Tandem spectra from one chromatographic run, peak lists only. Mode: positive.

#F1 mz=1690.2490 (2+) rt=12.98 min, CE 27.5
(263.553, 69); (288.296, 73); (381.295, 72); (385.132, 69);
(576.154, 85); (605.555, 131); (609.043, 78); (627.534, 345);
(628.542, 184); (634.721, 87); (650.587, 999); (651.592, 497);
(751.523, 338); (752.533, 122); (774.580, 963); (775.585, 562);
(810.602, 722); (811.602, 339); (833.654, 978); (833.790, 121);
(834.660, 521); (1801.356, 108); (1906.655, 101)

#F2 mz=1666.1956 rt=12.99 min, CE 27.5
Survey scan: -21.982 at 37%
(117.200, 59); (123.985, 53); (146.511, 57); (146.982, 598);
(174.305, 67); (201.431, 76); (251.523, 92); (303.366, 74);
(531.945, 105); (605.560, 251); (627.535, 999); (650.589, 284);
(651.582, 119); (751.528, 678); (760.346, 109); (774.577, 170);
(810.599, 814); (888.061, 113); (1289.019, 133)

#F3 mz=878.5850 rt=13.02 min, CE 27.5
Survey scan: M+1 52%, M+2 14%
(86.097, 301); (91.949, 43); (146.982, 999); (467.255, 45);
(605.552, 246); (627.534, 706); (751.528, 406); (810.601, 273)

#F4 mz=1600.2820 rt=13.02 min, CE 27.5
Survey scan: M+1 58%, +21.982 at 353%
(125.000, 35); (146.982, 176); (184.074, 999); (185.077, 48);
(605.554, 69); (606.557, 42); (627.534, 135); (628.539, 133);
(629.543, 60); (751.527, 76); (752.531, 85); (753.538, 36);
(810.598, 76); (811.605, 98); (812.610, 37)

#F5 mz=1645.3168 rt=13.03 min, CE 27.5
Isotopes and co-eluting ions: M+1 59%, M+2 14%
(146.982, 151); (198.089, 51); (627.536, 81); (628.537, 63);
(650.587, 999); (651.591, 621); (684.366, 34); (739.784, 40);
(751.530, 53); (774.579, 531); (775.584, 401); (810.602, 85);
(811.593, 46); (812.296, 40); (833.654, 219); (834.665, 128);
(1294.850, 34)

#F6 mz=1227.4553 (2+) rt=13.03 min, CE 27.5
(605.553, 48); (627.536, 206); (628.539, 49); (650.587, 999);
(651.589, 283); (751.529, 145); (752.530, 34); (774.578, 795);
(775.581, 296); (810.602, 220); (811.603, 64); (833.657, 405);
(834.653, 190); (1298.895, 32); (1411.671, 34); (2242.038, 37)

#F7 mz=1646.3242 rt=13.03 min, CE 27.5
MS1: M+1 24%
(115.571, 42); (121.109, 42); (146.982, 223); (150.865, 47);
(155.022, 49); (209.377, 62); (267.965, 63); (323.918, 67);
(324.204, 61); (355.578, 69); (363.354, 77); (374.870, 74);
(384.388, 62); (412.965, 76); (414.762, 83); (471.071, 78);
(627.533, 141); (650.588, 999); (651.592, 866); (652.595, 323);
(774.578, 344); (775.578, 560); (776.590, 249); (792.813, 93);
(833.653, 180); (834.658, 230); (1046.353, 96); (1232.137, 92)

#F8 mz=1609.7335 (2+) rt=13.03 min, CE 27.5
(304.623, 74); (346.469, 89); (429.222, 112); (434.261, 105);
(605.551, 121); (627.533, 657); (628.539, 249); (650.591, 568);
(651.592, 357); (664.403, 107); (751.523, 458); (752.532, 205);
(769.158, 101); (774.581, 667); (775.585, 174); (796.058, 117);
(810.602, 999); (811.603, 380); (833.653, 446); (834.655, 244);
(883.104, 105); (1104.763, 105); (2192.847, 115); (2973.234, 127);
(3031.266, 145)

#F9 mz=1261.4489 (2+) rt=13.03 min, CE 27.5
(403.381, 54); (536.179, 72); (605.559, 81); (627.541, 174);
(650.588, 999); (651.594, 236); (742.165, 59); (751.531, 149);
(774.582, 770); (775.588, 211); (810.602, 355); (811.611, 112);
(833.655, 634); (834.662, 208); (1186.307, 63); (1316.103, 73);
(1760.615, 79)

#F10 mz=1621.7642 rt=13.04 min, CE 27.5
(146.982, 211); (184.074, 33); (198.089, 33); (605.553, 85);
(627.533, 281); (650.587, 999); (651.595, 63); (751.527, 159);
(774.579, 593); (775.585, 46); (810.601, 165); (833.655, 215)

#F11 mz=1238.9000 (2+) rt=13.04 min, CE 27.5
(224.605, 76); (264.268, 84); (396.010, 93); (467.250, 111);
(494.486, 98); (605.556, 165); (627.532, 721); (628.540, 222);
(650.586, 726); (751.530, 634); (752.536, 131); (774.583, 483);
(810.601, 999); (811.609, 371); (833.657, 392); (850.033, 110);
(934.853, 125)

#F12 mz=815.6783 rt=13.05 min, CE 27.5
(86.097, 40); (184.074, 999); (185.077, 162); (186.079, 47)

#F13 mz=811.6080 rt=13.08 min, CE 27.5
(86.097, 51); (146.982, 55); (184.074, 999)

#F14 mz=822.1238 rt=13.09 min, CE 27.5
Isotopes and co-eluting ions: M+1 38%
(57.070, 77); (84.868, 87); (91.952, 527); (114.080, 88);
(146.983, 212); (165.862, 85); (184.074, 999); (468.167, 105);
(550.942, 103); (785.189, 110)

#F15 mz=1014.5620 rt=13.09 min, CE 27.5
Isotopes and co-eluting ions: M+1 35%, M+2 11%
(86.097, 205); (91.952, 473); (146.982, 999); (175.788, 113);
(311.381, 121); (404.420, 120); (545.664, 118); (605.551, 195);
(627.536, 735); (681.589, 131); (751.522, 476); (810.606, 739)

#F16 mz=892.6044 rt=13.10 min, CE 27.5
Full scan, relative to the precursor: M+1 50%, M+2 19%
(86.097, 419); (91.947, 98); (91.952, 496); (146.982, 999);
(155.167, 100); (184.074, 184); (521.958, 105); (605.550, 427);
(607.811, 120); (627.534, 608); (651.590, 431); (751.524, 356);
(775.581, 223); (810.597, 333)

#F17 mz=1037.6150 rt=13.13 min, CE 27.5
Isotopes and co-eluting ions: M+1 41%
(91.949, 525); (91.955, 280); (102.048, 185); (146.983, 272);
(650.593, 999); (774.578, 957); (833.649, 558)

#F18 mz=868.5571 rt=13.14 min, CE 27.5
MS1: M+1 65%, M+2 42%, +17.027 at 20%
(81.991, 162); (86.097, 400); (91.948, 327); (91.953, 469);
(134.913, 147); (140.104, 162); (146.982, 999); (184.074, 346);
(191.783, 152); (274.227, 183); (605.551, 447); (627.533, 689);
(751.520, 438); (810.607, 256)

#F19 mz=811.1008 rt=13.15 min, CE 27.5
(86.097, 278); (91.953, 45); (97.102, 32); (146.982, 881);
(184.074, 999); (467.257, 30); (605.553, 160); (627.534, 315);
(628.538, 37); (751.519, 61)

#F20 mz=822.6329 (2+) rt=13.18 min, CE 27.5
(146.982, 52); (184.074, 999); (617.556, 37); (639.533, 85);
(763.534, 35)

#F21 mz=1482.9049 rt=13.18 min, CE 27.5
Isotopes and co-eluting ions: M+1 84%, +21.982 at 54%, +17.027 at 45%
(126.055, 234); (138.055, 274); (146.982, 211); (186.077, 623);
(204.088, 978); (262.254, 999); (265.877, 165); (679.147, 199);
(1408.878, 208)

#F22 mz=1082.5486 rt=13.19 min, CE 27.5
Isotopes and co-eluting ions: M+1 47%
(91.951, 822); (91.956, 229); (146.982, 789); (253.938, 222);
(323.692, 289); (342.281, 222); (627.534, 999); (751.521, 505);
(810.594, 709)

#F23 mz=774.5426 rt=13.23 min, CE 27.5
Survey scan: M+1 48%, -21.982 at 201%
(68.013, 47); (81.008, 39); (83.061, 36); (86.097, 80);
(91.949, 113); (91.955, 67); (110.941, 47); (116.066, 43);
(124.938, 55); (136.909, 41); (167.980, 192); (184.074, 999);
(185.077, 175); (186.079, 65); (260.032, 54); (343.038, 56);
(411.990, 48); (475.572, 51); (650.581, 64); (774.539, 616)

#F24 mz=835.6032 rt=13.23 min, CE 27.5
(72.048, 33); (86.097, 265); (87.100, 50); (91.951, 155);
(96.879, 45); (146.982, 261); (184.074, 850); (185.077, 115);
(191.068, 45); (650.584, 74); (651.595, 244); (652.502, 53);
(652.596, 999); (776.584, 255)

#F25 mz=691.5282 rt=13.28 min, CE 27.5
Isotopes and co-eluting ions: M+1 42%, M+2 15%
(88.874, 155); (91.952, 770); (159.058, 197); (176.918, 155);
(200.087, 173); (360.731, 190); (366.116, 167); (575.072, 200);
(636.476, 205); (684.844, 187); (691.529, 999)

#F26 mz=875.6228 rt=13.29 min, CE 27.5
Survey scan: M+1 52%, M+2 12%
(86.097, 223); (91.950, 79); (146.982, 156); (184.074, 171);
(455.025, 33); (572.766, 36); (624.472, 50); (624.572, 999);
(675.383, 41); (703.310, 36); (748.566, 478); (807.640, 157)

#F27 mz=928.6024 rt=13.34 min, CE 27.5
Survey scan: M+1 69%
(79.906, 101); (86.097, 298); (91.950, 347); (146.983, 435);
(372.297, 114); (486.695, 101); (655.564, 174); (677.551, 999);
(801.536, 260); (860.609, 139)

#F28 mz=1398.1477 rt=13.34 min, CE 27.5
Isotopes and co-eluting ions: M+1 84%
(146.982, 999); (194.030, 111); (605.551, 390); (627.536, 762);
(751.520, 393); (810.595, 352); (1097.228, 147); (1210.832, 143)

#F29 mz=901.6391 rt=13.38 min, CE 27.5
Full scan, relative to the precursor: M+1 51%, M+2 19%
(66.032, 60); (69.077, 54); (86.097, 220); (91.948, 120);
(91.954, 122); (146.982, 140); (174.985, 57); (184.074, 362);
(208.881, 64); (214.793, 57); (543.375, 69); (579.542, 70);
(598.502, 72); (650.589, 999); (667.499, 68); (774.582, 495);
(816.369, 68); (833.646, 112)

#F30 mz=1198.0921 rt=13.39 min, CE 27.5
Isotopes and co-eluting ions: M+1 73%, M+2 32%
(609.534, 32); (610.541, 999)

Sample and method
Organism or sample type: Mus musculus
Mass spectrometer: Thermo Q Exactive Orbitrap
Treatment: dimethyl fumarate
Medium: control diet
Material: blood plasma
Run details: chromatography: Reversed phase; Thermo Acclaim C30 (150 x 2.1mm,3um); sample source: Plasma; diet: ctrl
Data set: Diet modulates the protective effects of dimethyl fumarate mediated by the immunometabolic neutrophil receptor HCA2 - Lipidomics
